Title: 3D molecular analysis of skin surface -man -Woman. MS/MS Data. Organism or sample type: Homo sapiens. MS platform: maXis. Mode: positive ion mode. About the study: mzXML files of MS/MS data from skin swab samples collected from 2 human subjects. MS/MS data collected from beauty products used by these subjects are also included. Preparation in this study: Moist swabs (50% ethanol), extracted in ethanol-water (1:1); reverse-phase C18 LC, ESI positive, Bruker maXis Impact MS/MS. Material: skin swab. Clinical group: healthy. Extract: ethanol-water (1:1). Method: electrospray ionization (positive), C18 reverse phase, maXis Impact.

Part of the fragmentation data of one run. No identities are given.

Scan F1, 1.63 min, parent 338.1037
164.9998 21
188.9646 17
211.0637 29
219.0844 24
225.1055 20
227.8581 11
239.7535 14
246.9097 17
255.1111 15
258.2360 34
313.1486 25
315.1276 28
328.0114 31
338.1041 100

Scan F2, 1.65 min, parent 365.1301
98.1257 7
129.0555 5
166.2113 4
205.0950 13
242.8204 5
266.0438 6
276.8812 4
323.2274 6
333.3679 5
341.2010 4
343.1891 4
362.0351 6
362.9294 4
365.1351 100

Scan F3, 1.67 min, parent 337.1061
105.0353 13
129.0533 10
148.9948 14
218.9166 15
225.1143 13
244.9964 12
255.2794 14
279.2244 12
285.2228 15
302.7825 16
313.1945 13
317.1945 13
325.2597 10
337.1064 100

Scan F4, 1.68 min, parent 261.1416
132.1044 55
166.9821 51
194.1266 56
206.8690 45
218.1487 69
233.9188 100
259.0620 66
261.1398 45

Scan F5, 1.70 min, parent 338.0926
79.1011 60
109.1027 85
129.0240 62
142.9475 29
188.8609 60
208.0819 71
209.0563 100
223.0947 96
225.1118 92
262.9207 54
263.0046 56
311.0604 90
318.2129 33

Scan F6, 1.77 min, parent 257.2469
100.1310 21
129.0871 19
137.1370 23
168.9992 24
185.1535 24
201.0759 19
215.0290 19
220.2259 30
229.0824 35
238.1843 7
238.9251 7
239.1436 25
255.1333 27
257.2441 100

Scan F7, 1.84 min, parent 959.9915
325.3169 34
585.5934 82
651.4180 100
690.9264 91
724.9377 23
736.9425 52
764.8381 84
824.0798 75
855.9786 52
893.0867 77
896.9750 61
944.3599 11
953.1756 59

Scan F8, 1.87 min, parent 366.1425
159.9088 58
195.1013 100
233.9371 87
244.2525 85
252.0971 90
253.0904 87
275.2214 81
300.2632 73
305.2326 85
318.1488 67
321.1307 73
352.0172 65
359.2479 73
364.2087 81

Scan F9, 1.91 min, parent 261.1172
132.1076 32
171.0755 33
244.1216 39
245.0893 42
261.1154 100
261.1200 41

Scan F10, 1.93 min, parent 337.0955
141.1635 73
156.0289 70
167.1262 100
183.1066 75
198.1880 71
201.7738 78
223.0677 71
223.0945 75
225.1116 71
228.0115 83
289.0845 85
297.0574 95
304.2111 63
308.8736 71

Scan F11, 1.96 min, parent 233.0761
150.9666 30
179.1076 40
185.9914 46
193.9796 41
205.1948 40
208.1275 38
211.9407 29
233.0789 100

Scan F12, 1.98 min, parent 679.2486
173.9535 20
204.1893 33
314.9293 29
337.1024 100
339.2108 24
365.1390 29
366.1210 24
405.7996 21
433.8279 23
451.9891 22
473.0084 31
479.1533 21
502.9548 26
568.9850 23

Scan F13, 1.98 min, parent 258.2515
81.0761 58
91.0746 65
95.0857 45
132.1052 64
135.0703 44
177.1681 58
205.1917 87
217.0385 75
239.1988 64
240.1262 60
243.2296 58
256.1163 100
258.2506 80

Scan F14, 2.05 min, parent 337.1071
116.9927 10
163.0831 10
233.0766 8
272.0440 9
277.2361 10
282.2126 11
295.9781 12
299.0575 10
301.2989 9
308.1817 8
321.3236 7
335.1889 9
335.2243 10
337.1058 100

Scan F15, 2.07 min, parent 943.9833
158.9639 21
327.9396 18
366.9641 19
413.0739 16
448.9024 20
509.9839 17
558.4863 18
618.0957 15
625.7942 14
750.2188 20
807.1935 14
940.7501 23
940.8050 16
943.9932 100

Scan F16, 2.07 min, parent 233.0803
105.0334 53
186.9864 28
191.9477 34
209.9580 19
211.0553 39
231.0027 51
231.0874 30
233.0791 100

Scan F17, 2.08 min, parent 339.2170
173.9592 13
227.9516 11
241.0963 12
248.9847 10
256.0087 15
279.1515 12
296.0602 10
296.8964 10
309.6964 12
316.9998 15
319.2113 12
319.7698 13
337.1039 100
337.2067 12

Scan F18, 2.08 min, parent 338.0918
96.0900 62
179.0385 51
180.9906 67
225.1117 100
242.1420 68
269.1045 70
277.1101 51
279.1216 59
280.2033 63
294.2479 92
295.1944 52
320.8919 62
321.2093 57
329.1446 87

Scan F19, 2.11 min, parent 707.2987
362.2702 30
365.1372 100
366.1445 42
420.7829 37
439.3306 27
449.0413 30
459.5148 35
483.1357 31
494.8825 35
545.9375 28
597.0448 30
612.7332 28
623.4708 39
649.0839 31

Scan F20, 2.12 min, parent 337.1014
106.0043 7
149.0918 8
165.0509 7
237.1122 8
289.1011 8
302.0173 8
309.9620 6
317.0488 10
317.2579 10
317.9709 6
320.1288 7
325.6651 7
326.2365 9
337.1052 100

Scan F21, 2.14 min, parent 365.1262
139.1465 96
149.0287 15
235.8678 46
244.9931 77
287.9349 69
303.1392 54
309.1603 56
313.2542 79
317.1376 62
318.2053 100
323.8791 63
358.3070 63

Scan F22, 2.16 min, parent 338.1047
113.9599 23
117.9072 24
136.0857 24
199.1785 26
210.8732 24
262.1370 27
306.2106 28
311.1893 24
319.1473 23
320.1330 22
320.2897 22
323.2279 24
325.1343 26
338.1091 100

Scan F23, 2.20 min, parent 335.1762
107.0439 86
122.0778 100
129.0737 82
141.9782 82
170.9586 75
194.0463 91
196.9823 77
243.0099 100
261.1389 98
267.0514 95
297.2256 80
314.1499 73
333.1902 45
335.1732 100

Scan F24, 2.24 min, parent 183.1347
95.9728 35
97.9639 42
100.9353 35
107.8484 30
141.0948 22
141.8855 23
141.9585 100
142.9686 58
144.9866 27
152.0518 40
159.9693 82
164.1623 51
167.1389 43
181.0465 39

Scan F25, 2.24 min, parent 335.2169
105.0352 80
158.9662 67
196.9122 78
209.1163 100
225.1054 60
263.7179 65
274.8645 58
278.0016 62
311.1265 80
317.8999 53
319.8867 64
332.2055 65
333.0953 45
333.1927 53

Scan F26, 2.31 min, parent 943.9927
475.9389 20
569.0941 9
589.8435 30
612.4757 25
631.9665 34
648.8847 35
673.0459 5
689.8638 33
692.4854 20
692.8363 28
799.1703 19
861.3664 8
943.9893 100

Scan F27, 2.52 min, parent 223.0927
113.9620 23
132.9578 17
141.9545 18
143.9582 19
156.9502 21
187.1388 10
207.1010 17
211.7613 25
221.0825 28
221.1546 21
223.0959 100

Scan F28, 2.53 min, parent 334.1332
91.9430 45
135.0525 40
149.0644 100
221.0480 52
300.1528 43
301.3609 41
303.8260 40
306.3045 51
313.9841 41
314.2099 50
315.0572 65
318.0636 44
319.2752 55
330.2575 67

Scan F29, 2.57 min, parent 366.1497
95.0528 80
105.0373 88
117.0506 57
139.0384 79
152.9440 48
172.8633 100
210.0816 55
223.0585 82
237.9969 75
249.9933 93
250.1633 57
257.0219 70
275.9049 82
286.1846 66

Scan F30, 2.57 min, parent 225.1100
119.0139 6
121.0988 34
123.1177 33
181.0545 34
186.0429 32
200.9909 31
204.9324 32
206.1137 39
207.1380 16
208.1389 32
209.0846 22
209.1624 25
223.0972 85
225.1083 100

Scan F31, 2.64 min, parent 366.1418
225.0641 59
234.0682 46
281.0770 68
297.1366 78
304.8123 97
323.1779 71
323.2245 59
341.3928 69
341.8710 54
349.2000 47
352.2266 73
358.8014 71
362.7329 71
366.1386 100

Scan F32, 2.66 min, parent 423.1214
99.0467 35
101.0854 35
121.0354 35
139.0363 79
140.8681 41
147.0456 42
160.8010 35
189.0578 41
223.0950 93
224.1094 36
251.0617 43
264.9609 36
291.0878 100
404.1904 39

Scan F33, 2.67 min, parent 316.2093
92.9707 44
131.0576 29
147.0793 40
149.0614 100
150.0657 37
197.0829 33
200.1008 32
257.0351 35
260.1717 43
279.0604 50
295.1909 34
300.1908 32
306.0956 37
316.2104 44

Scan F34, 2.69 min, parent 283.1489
111.8997 53
139.0173 66
144.0583 79
177.0571 88
191.1789 72
196.0363 67
204.8813 86
219.1374 81
223.1002 78
241.8227 100
247.1599 72
265.1064 78
267.1617 69
281.1302 57

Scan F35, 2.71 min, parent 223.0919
161.1999 52
165.0587 75
167.0644 69
174.2059 89
174.9764 62
182.9881 66
183.0527 74
184.9154 69
204.9469 79
206.0482 74
216.9040 93
221.0789 66
221.1722 100

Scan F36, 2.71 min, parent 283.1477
105.0802 36
128.9606 28
173.1567 46
201.1212 42
213.0143 41
223.1004 15
229.9571 24
231.1659 39
244.2337 28
251.0931 10
265.1389 46
281.1360 50
283.1516 100

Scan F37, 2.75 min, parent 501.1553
216.9683 13
238.9897 12
241.0989 13
247.1159 15
298.1248 15
307.0953 13
329.2956 17
379.0754 14
393.3752 16
410.4761 15
439.1465 13
498.2660 15
498.6570 16
501.1580 100

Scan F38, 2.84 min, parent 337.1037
109.0610 18
167.1027 16
178.9105 14
192.9415 12
193.0881 10
206.1025 10
224.0705 18
226.0741 11
244.0595 20
277.1827 10
307.2840 18
314.1038 19
325.0443 10
337.1029 100

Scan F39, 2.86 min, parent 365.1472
103.1226 83
138.1599 83
163.0220 65
167.0671 68
188.0165 74
193.0522 100
210.0905 74
254.0157 65
289.1522 82
317.9255 75
321.2091 71
329.0324 82
332.6816 92
363.2824 71

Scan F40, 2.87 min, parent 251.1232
75.9018 92
103.0601 94
122.0448 92
167.9249 77
173.7965 85
193.0523 81
194.0907 83
206.0741 90
211.8599 75
221.0807 100
233.1434 81
242.0801 77
249.1064 83
249.1606 85

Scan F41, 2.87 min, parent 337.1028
141.0525 15
147.0625 14
207.0582 15
212.7793 15
224.0142 14
245.0901 12
249.1135 14
257.2522 25
281.0969 13
301.0985 16
314.8701 14
322.1661 20
335.1514 14
337.1057 100

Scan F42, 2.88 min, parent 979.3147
137.0580 35
255.1051 30
267.1653 37
471.0854 39
498.1338 34
501.1618 100
502.1518 52
503.1571 37
555.0018 30
698.7762 26
772.5484 31
855.2407 28
880.1570 26
925.3205 31

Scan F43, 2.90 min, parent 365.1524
167.0746 83
223.0646 94
232.0806 69
237.0492 83
255.0571 90
277.1992 83
306.3496 67
313.1134 81
339.2077 81
345.1277 87
346.1489 100
351.6884 67
358.1225 83
362.6793 67

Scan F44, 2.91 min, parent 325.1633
97.1032 48
143.1044 55
151.0840 51
165.1047 59
238.9960 44
249.1886 55
262.1399 55
265.0725 53
277.0833 48
279.0946 58
285.2828 62
300.0974 58
323.1494 100
323.2204 53

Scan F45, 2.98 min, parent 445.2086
135.0866 34
145.0681 30
147.0840 26
158.0941 36
161.8347 27
166.1163 26
187.1467 31
199.1164 28
207.0664 28
247.0534 31
247.1357 25
257.0730 30
258.1112 27
265.1445 100

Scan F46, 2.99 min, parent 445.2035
105.0679 14
117.0700 13
121.0660 14
141.0712 13
145.1018 13
147.0768 15
154.0809 14
155.0856 14
175.0723 27
176.0786 13
265.1432 100
266.1422 15
267.1194 16
313.0992 16

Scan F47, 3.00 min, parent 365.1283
132.0550 60
178.0171 57
193.0825 53
202.0423 48
211.0637 67
243.1027 73
300.0870 68
303.1045 77
309.2093 100
330.1090 50
341.2598 57
343.2113 72
354.3022 83
363.1987 92

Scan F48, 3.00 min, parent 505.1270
197.0492 47
244.0190 41
278.1312 51
287.2127 40
295.1085 40
321.1316 44
365.1472 44
406.2774 41
441.1344 48
448.0757 49
454.9183 65
459.1349 44
503.1929 42
505.1342 100

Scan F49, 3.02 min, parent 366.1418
105.0353 20
109.0776 20
137.0159 22
169.0667 20
195.8274 20
233.0398 18
245.0805 18
283.0990 30
298.9883 29
347.3202 19
349.1661 20
355.1833 26
356.2118 22
366.1432 100

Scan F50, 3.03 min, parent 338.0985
107.0912 73
125.0645 73
150.0656 93
259.0844 54
266.1251 47
273.1746 54
274.0767 76
293.0131 51
314.1815 61
320.0757 68
321.1698 63
325.0515 100
336.1064 56
336.1502 59

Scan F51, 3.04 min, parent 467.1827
135.1212 25
142.0300 18
242.0856 20
266.1376 19
276.0601 16
279.1208 16
305.0894 19
320.0965 17
389.9363 18
404.2014 21
410.1574 19
434.0311 19
461.2136 23
467.1870 100

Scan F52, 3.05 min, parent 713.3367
193.0850 38
235.1009 27
252.0491 29
271.1253 29
297.1323 26
382.1077 26
425.2276 28
453.2213 28
467.1910 100
468.1859 31
521.6356 36
624.6628 26
664.5481 35
710.3492 26

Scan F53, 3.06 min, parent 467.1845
138.0895 10
161.0961 10
162.1132 11
179.0114 11
257.1143 11
264.0151 10
265.1515 11
295.1560 10
299.1461 12
306.7464 12
347.7463 10
363.0579 15
465.1115 10
467.1900 100

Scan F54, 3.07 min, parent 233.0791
132.0503 33
152.9340 4
153.0251 19
185.9830 26
193.0850 21
202.0591 23
214.1425 22
215.1310 28
215.2711 19
227.1014 16
233.0790 100

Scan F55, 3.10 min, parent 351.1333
123.0294 68
127.0285 65
187.0406 60
239.1282 62
244.9806 85
247.9114 70
254.7964 100
271.0207 77
280.0763 60
287.0878 93
295.1597 85
309.2442 83
333.2059 98
344.1299 75

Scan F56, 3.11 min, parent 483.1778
85.0630 10
173.0673 12
181.0471 22
192.0382 11
239.0910 10
239.1156 10
267.1624 10
277.1226 10
287.1077 12
298.1486 10
403.1017 10
435.1970 10
481.2582 14
483.1849 100

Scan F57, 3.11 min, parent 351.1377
80.0240 25
123.0492 25
144.0677 22
159.0614 33
163.0318 27
256.0812 29
258.0821 34
299.0600 30
303.1595 22
320.1178 27
334.0728 31
335.2670 25
344.1073 25
351.1418 100

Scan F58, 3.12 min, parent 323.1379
137.8627 42
168.9913 43
171.1117 50
206.1621 75
211.1385 46
225.1111 55
250.0435 50
273.0688 51
276.0799 66
279.0742 61
285.2747 100
305.1380 50
308.1353 43
321.1665 42

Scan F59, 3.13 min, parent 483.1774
165.0688 65
181.0948 71
237.0522 71
247.0003 70
267.1574 65
283.0979 70
299.1189 74
302.0762 62
315.1240 100
316.1282 61
332.1588 61
351.2144 62
420.2438 64
450.2100 83

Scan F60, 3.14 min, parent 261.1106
111.0822 69
115.0844 70
117.0657 51
125.0978 61
132.9531 55
165.0919 53
203.0394 70
203.0649 51
219.9366 70
232.1048 47
241.1052 57
245.1364 62
259.1452 59
261.1125 100

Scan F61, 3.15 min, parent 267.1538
115.0598 14
116.0645 24
138.0547 14
141.0572 16
148.0876 17
150.9570 16
173.0625 17
205.0929 23
249.1181 37
249.1454 21
250.1161 35
265.1033 25
265.1403 32
267.1574 100

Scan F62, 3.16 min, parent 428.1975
115.0397 36
158.8761 46
184.0721 29
189.0578 36
195.1180 29
226.0952 40
289.0711 28
323.1348 36
357.1104 30
380.6588 29
387.1047 30
411.3079 28
426.1772 48
428.2011 100

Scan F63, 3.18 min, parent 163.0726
115.9679 52
116.9000 60
118.0390 43
133.0610 46
134.0593 43
138.9892 49
163.0744 100

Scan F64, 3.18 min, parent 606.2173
235.0982 41
247.0692 49
248.1529 41
296.7898 36
320.1504 43
337.1084 75
339.1014 41
358.0510 36
365.1446 56
490.7203 35
493.0687 39
603.2071 85
604.1923 90
606.2220 100

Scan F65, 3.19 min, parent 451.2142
122.0997 49
219.0432 67
239.1284 49
265.0060 48
265.1551 70
267.1565 100
293.1254 53
323.2168 52
328.6930 59
371.1082 48
381.1013 52
383.1283 53
427.2047 56
446.9264 68

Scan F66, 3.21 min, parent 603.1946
206.0455 100
209.0936 75
237.1537 80
265.1359 83
268.1226 72
268.1682 64
269.0424 73
278.0949 81
289.1490 69
293.0677 80
322.1231 66
346.1863 64
477.0959 66
482.6592 64

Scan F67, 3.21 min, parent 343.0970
105.0353 28
123.0429 21
163.0808 100
164.0860 20
181.0528 86
202.1444 24
211.0823 21
225.0938 19
229.1611 20
247.0694 23
326.1040 28
333.1503 24
341.2000 38
341.2565 21

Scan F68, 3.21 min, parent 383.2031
95.0510 53
123.0804 52
197.0885 53
247.0726 51
251.0365 61
305.0971 57
330.1853 45
347.2128 42
349.1849 53
365.2084 44
367.1622 46
379.9058 55
381.1859 46
383.2042 100

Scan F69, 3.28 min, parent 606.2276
265.1353 25
267.1590 55
269.8492 23
293.1289 26
337.1077 24
365.1354 100
481.1690 31
499.6714 28
513.9554 24
521.1866 25
523.0330 28
603.2119 74
603.6739 27
604.1942 39

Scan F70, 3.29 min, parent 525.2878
123.0450 41
137.0644 30
163.0751 46
192.1158 33
201.0055 29
219.1027 88
219.2141 35
225.0752 29
283.1504 85
345.1738 44
392.0543 30
407.1566 41
491.0379 37
525.2811 100

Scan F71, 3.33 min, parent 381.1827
191.1047 55
201.9632 64
231.0932 64
239.1284 83
263.1205 67
267.1565 71
305.1455 57
361.2366 67
370.6942 68
372.6742 67
373.2085 59
379.1329 100
379.2169 59
379.6569 100

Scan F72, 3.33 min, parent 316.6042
149.0647 100
177.0545 40
195.0705 45
202.1867 52
209.1193 53
211.0695 43
215.0466 42
237.0952 42
240.0649 44
255.1747 41
261.1001 40
261.2044 44
279.1476 59
296.1592 42

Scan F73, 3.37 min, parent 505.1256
137.0927 7
181.0519 9
197.0882 6
209.1497 10
210.1667 7
223.1032 7
256.1293 7
312.7541 6
324.0724 8
337.1067 7
373.2044 7
376.0976 6
460.8893 6
505.1312 100

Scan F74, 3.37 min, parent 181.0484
99.0228 20
108.0179 15
110.0671 19
111.0465 9
118.9423 17
119.0856 14
123.0066 34
123.0449 15
141.9548 15
181.0495 100

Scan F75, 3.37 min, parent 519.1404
145.0514 61
160.1956 66
247.0816 60
267.0088 61
267.1584 61
279.1255 77
297.0708 74
307.0536 66
307.1617 89
343.0895 69
453.1243 100
503.5670 82
504.2998 65
516.1956 66

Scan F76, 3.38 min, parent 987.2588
147.0430 26
190.0906 27
265.1193 23
313.0674 25
339.1525 26
347.0566 25
503.0982 24
505.1343 100
506.1395 39
571.2620 28
577.2429 29
824.4112 23
836.3118 26
984.2283 26

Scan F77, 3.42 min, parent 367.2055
81.1031 15
113.0522 15
127.1115 15
149.0675 16
176.9272 16
258.0823 20
271.1418 17
295.1494 17
349.1360 16
349.2401 17
363.1340 16
365.1405 100
365.1909 35
365.2294 15

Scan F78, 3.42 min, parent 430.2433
115.0416 20
199.0742 25
216.1229 32
217.1149 18
233.1186 25
250.1538 22
251.1527 22
352.0689 18
397.8802 19
409.6821 19
415.1265 22
426.7642 19
428.1469 24
430.2410 100

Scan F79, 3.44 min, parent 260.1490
123.0848 78
127.1140 78
130.8867 84
143.1093 79
154.1280 83
161.0662 67
176.8587 78
182.9666 62
186.0785 97
205.1551 76
209.1570 88
219.0935 100
227.1656 78
228.1559 69

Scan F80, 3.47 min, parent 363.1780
92.9131 72
104.0585 80
133.0588 69
137.0602 79
151.0719 97
159.0391 74
181.0521 72
203.1104 69
221.0894 69
249.1133 74
283.0790 71
290.0905 100
361.1522 74
363.1727 74

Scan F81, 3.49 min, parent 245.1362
106.9284 43
107.0890 39
125.0976 43
128.8248 43
153.0862 42
161.0961 49
165.1275 38
171.0961 56
171.1144 63
172.0973 39
179.1153 48
198.1848 65
208.1473 55
245.1362 100

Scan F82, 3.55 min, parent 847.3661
217.0562 41
229.1185 38
233.0304 37
252.1567 44
266.1539 39
267.1618 73
355.1153 40
440.1396 45
537.1597 39
566.5192 40
603.2088 100
719.1612 36
733.1680 56
785.2946 40

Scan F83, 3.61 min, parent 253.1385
125.0999 23
139.0501 14
151.9928 15
161.1386 14
169.1001 14
169.1208 14
176.1075 21
191.0274 20
211.0953 16
213.1157 17
235.0858 17
250.1160 16
251.1278 15
253.1380 100

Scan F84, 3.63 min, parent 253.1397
128.0622 19
155.0356 18
159.1190 19
174.1476 24
178.1230 21
191.1152 17
193.9764 23
195.1090 23
205.0148 23
207.0953 23
219.1958 17
226.0945 26
235.0549 15
253.1417 100

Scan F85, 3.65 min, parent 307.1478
125.0620 61
126.8736 78
162.9200 57
163.0852 57
175.1183 54
192.1044 61
193.0932 55
195.1008 60
197.0488 57
231.1140 62
244.0746 66
287.1306 55
305.1407 100
305.2388 65

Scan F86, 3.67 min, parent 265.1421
93.0741 17
110.9751 15
157.0247 12
165.0558 19
167.1086 32
183.0739 17
191.1071 15
201.9968 17
203.1072 16
209.1129 15
246.1280 14
249.1480 13
263.1289 25
265.1400 100

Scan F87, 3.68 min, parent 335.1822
105.0678 29
126.9185 31
165.1658 29
221.0712 30
223.0672 28
228.0591 33
251.1431 41
277.2121 31
293.1726 34
297.0121 33
310.8980 29
333.1245 29
333.1530 34
335.1821 100

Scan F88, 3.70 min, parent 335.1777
172.1181 27
223.0910 28
230.0471 28
247.0938 24
249.1284 32
287.1211 27
295.1695 25
298.0073 29
313.0916 27
314.1173 37
315.1270 33
330.8284 27
333.1740 29
335.1797 100

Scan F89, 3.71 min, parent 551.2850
281.1895 21
291.1280 20
307.1575 22
339.1367 22
349.2100 25
381.0966 22
467.2384 21
479.2184 23
512.1646 20
531.2159 39
534.5101 20
548.2375 33
549.1494 100
549.6116 25

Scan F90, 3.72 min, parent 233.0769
140.0659 10
158.9712 7
167.0694 10
174.8815 9
182.0602 7
183.0498 13
192.9856 8
212.0421 12
212.0971 13
212.9821 9
213.0635 15
231.0983 9
231.1415 8
233.0796 100

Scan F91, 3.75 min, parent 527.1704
84.9311 15
153.0573 18
154.0756 17
181.0509 100
182.0529 19
185.0843 28
199.0572 18
207.1024 22
211.0697 13
271.1129 13
311.1060 13
343.1006 25
344.1093 19
523.2884 14
